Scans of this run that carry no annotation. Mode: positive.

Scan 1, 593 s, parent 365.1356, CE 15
m/z	Int.
143.084	100
170.964	41
199.963	51
221.752	86
277.325	73
339.246	100
365.137	46

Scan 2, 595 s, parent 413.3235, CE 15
m/z	Int.
106.955	2
116.985	1
122.071	1
152.009	2
234.168	1
239.117	2
267.136	2
278.030	3
305.041	2
308.240	2
329.298	2
350.009	2
364.937	2
372.418	2
374.432	1
389.422	1
396.089	1
413.325	100

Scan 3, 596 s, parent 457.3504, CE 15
m/z	Int.
120.987	10
137.006	8
184.890	16
201.237	7
205.081	15
238.884	9
250.037	10
251.085	9
252.875	16
252.887	13
257.194	18
284.059	6
347.146	16
371.439	9
402.130	8
441.316	7
443.780	11
457.351	100

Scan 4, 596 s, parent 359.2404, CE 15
m/z	Int.
119.090	9
136.079	7
157.928	8
214.162	5
236.118	12
238.166	7
249.840	10
268.144	8
294.074	6
359.243	100

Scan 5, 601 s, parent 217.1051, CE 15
m/z	Int.
107.072	74
115.057	37
119.085	70
124.087	44
137.110	35
143.074	58
144.082	79
146.072	49
148.017	47
152.067	56
156.074	58
160.090	40
161.108	53
163.122	60
175.107	35
177.050	100
188.086	86
217.105	60

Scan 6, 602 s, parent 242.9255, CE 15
m/z	Int.
116.052	45
123.079	32
134.098	57
144.079	50
149.192	37
156.079	57
161.083	42
162.090	32
162.102	78
173.110	50
186.096	28
188.119	100
189.064	28
199.121	43
199.138	33
202.136	77
205.111	45
216.091	30

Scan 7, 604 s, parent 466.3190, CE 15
m/z	Int.
129.998	15
149.062	10
161.937	10
170.875	14
205.049	18
218.004	8
236.976	11
244.896	12
256.146	33
279.030	24
320.125	11
330.780	20
362.294	12
387.232	9
425.651	18
456.040	19
461.917	12
466.318	100

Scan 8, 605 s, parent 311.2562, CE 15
m/z	Int.
100.044	47
131.070	42
150.063	67
160.077	42
181.092	42
184.886	72
185.110	56
189.112	42
194.097	47
209.926	47
224.089	81
240.150	100
244.162	83
254.079	53
266.136	72
268.261	42
269.266	44
273.078	61

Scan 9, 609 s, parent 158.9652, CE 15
m/z	Int.
118.068	100
133.062	59
143.071	68
143.085	44
145.077	76

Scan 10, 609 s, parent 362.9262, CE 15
m/z	Int.
110.078	23
121.032	36
149.026	100
161.067	19
190.122	27
214.144	41
239.084	38
247.084	27
287.276	41
303.085	19
304.061	23
306.177	26
319.190	26
322.312	29

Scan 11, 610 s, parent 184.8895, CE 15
m/z	Int.
126.088	90
131.067	100
144.080	90
158.095	95
172.084	70

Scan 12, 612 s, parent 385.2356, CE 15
m/z	Int.
126.059	43
147.073	41
174.189	38
182.889	100
184.885	100
184.979	41
192.053	38
244.022	81
253.039	54
267.146	49
293.678	54
311.904	57
341.130	84
341.966	68
362.896	51
368.357	41
376.184	49
377.342	54

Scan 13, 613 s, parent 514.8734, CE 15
m/z	Int.
106.951	100
109.096	40
118.000	28
198.086	43
226.957	30
230.941	23
267.004	39
275.083	26
294.170	30
294.806	54
306.806	30
313.057	27
339.938	31
349.038	33
354.420	30
403.196	27
451.177	43
477.488	27

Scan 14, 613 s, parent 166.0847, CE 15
m/z	Int.
109.072	14
121.075	17
122.062	18
123.092	15
124.087	55
132.166	28
136.098	14
150.025	18
152.064	100
166.083	15

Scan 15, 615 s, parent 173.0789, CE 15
m/z	Int.
100.993	46
107.948	62
117.043	58
120.084	58
121.026	62
124.050	46
124.151	83
128.092	67
129.901	48
133.085	42
135.075	54
144.084	98
145.050	58
145.085	81
146.175	44
154.079	52
159.101	50
164.093	100

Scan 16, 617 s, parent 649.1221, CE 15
m/z	Int.
106.952	29
158.964	29
174.938	27
184.892	32
231.058	35
264.982	38
289.041	32
310.914	26
311.995	29
318.940	26
320.869	29
378.116	29
413.032	53
424.101	59
474.113	41
614.391	64
615.376	100
649.114	45

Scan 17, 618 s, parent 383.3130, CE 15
m/z	Int.
206.085	92
216.830	62
238.164	100
254.079	38
289.005	82
349.765	85
351.153	51
364.263	49
366.402	41

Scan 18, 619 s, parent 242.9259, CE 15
m/z	Int.
106.867	44
110.020	100
111.032	37
129.093	39
147.117	40
159.999	35
161.100	33
161.906	50
162.080	44
162.896	36
163.088	37
178.890	39
195.095	35
205.045	37
212.770	33
217.862	36
220.808	50
223.030	42

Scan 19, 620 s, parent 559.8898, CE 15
m/z	Int.
154.063	50
210.917	54
287.202	52
295.093	60
343.694	50
393.436	60
428.309	50
433.483	65
469.315	52
475.401	83
484.031	60
493.220	88
502.809	60
504.398	67
526.375	62
533.824	100
552.540	90
557.134	75

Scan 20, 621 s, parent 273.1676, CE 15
m/z	Int.
122.084	15
140.138	41
158.098	10
158.979	26
162.127	13
174.104	27
176.081	10
179.105	15
180.080	23
193.073	18
197.140	11
217.132	11
232.116	24
238.053	10
240.172	23
248.150	15
273.167	100

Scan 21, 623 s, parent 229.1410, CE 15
m/z	Int.
113.963	67
114.983	32
129.067	32
133.083	67
134.897	58
136.037	55
137.151	51
140.114	41
142.072	38
146.095	41
147.077	71
147.901	35
163.801	32
166.059	32
174.129	100
198.249	45
203.079	35
215.204	49

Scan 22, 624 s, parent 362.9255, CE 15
m/z	Int.
125.160	38
163.000	78
163.138	84
199.170	59
219.174	100
229.080	41
250.009	73
267.054	92
271.727	46
295.235	51
299.992	86
308.167	76
316.199	57

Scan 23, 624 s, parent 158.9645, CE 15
m/z	Int.
104.051	44
115.056	38
116.062	100
121.077	88
142.069	75
143.076	85
144.081	73
146.098	48
157.098	38

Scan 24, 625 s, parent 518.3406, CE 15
m/z	Int.
179.998	56
180.963	81
191.032	69
213.008	47
221.114	88
224.033	100
249.033	91
283.148	59
314.039	78
354.947	69
368.157	53
382.212	56
432.290	66
445.321	50
469.657	69
518.339	69

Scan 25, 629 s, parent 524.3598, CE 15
m/z	Int.
181.841	6
185.891	7
191.107	10
202.890	6
252.872	13
255.058	6
362.281	12
367.155	9
389.839	7
425.269	13
465.495	10
480.969	6
486.120	12
490.926	9
500.128	8
506.949	8
512.549	8
524.357	100

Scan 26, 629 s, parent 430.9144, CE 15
m/z	Int.
105.070	23
158.965	21
200.864	20
214.090	12
226.944	21
226.951	14
249.043	24
256.117	21
260.138	24
311.297	100
312.296	28
312.302	33
363.178	13
367.150	24
373.132	12
397.937	14
400.165	17
418.703	14

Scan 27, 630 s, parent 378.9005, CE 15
m/z	Int.
184.890	68
244.012	41
250.856	41
268.175	45
342.880	100
347.105	66
353.158	57
354.959	36
365.985	39

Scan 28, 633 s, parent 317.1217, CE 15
m/z	Int.
146.060	41
152.108	53
184.897	58
192.224	49
199.130	32
259.193	28
274.248	47
277.062	26
308.180	56
317.123	100

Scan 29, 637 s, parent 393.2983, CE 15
m/z	Int.
106.954	24
150.028	19
164.045	24
188.028	23
189.083	24
191.029	25
210.007	21
210.091	29
263.234	32
337.125	36
348.325	39
393.299	100

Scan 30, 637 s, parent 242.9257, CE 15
m/z	Int.
122.072	31
124.087	98
132.067	28
142.160	43
156.085	48
158.101	33
159.070	33
160.111	94
164.124	30
171.100	41
174.083	35
175.090	31
183.091	37
184.087	98
198.113	28
198.134	100
203.128	41
229.132	30

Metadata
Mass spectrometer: Waters SYNAPT G2-S
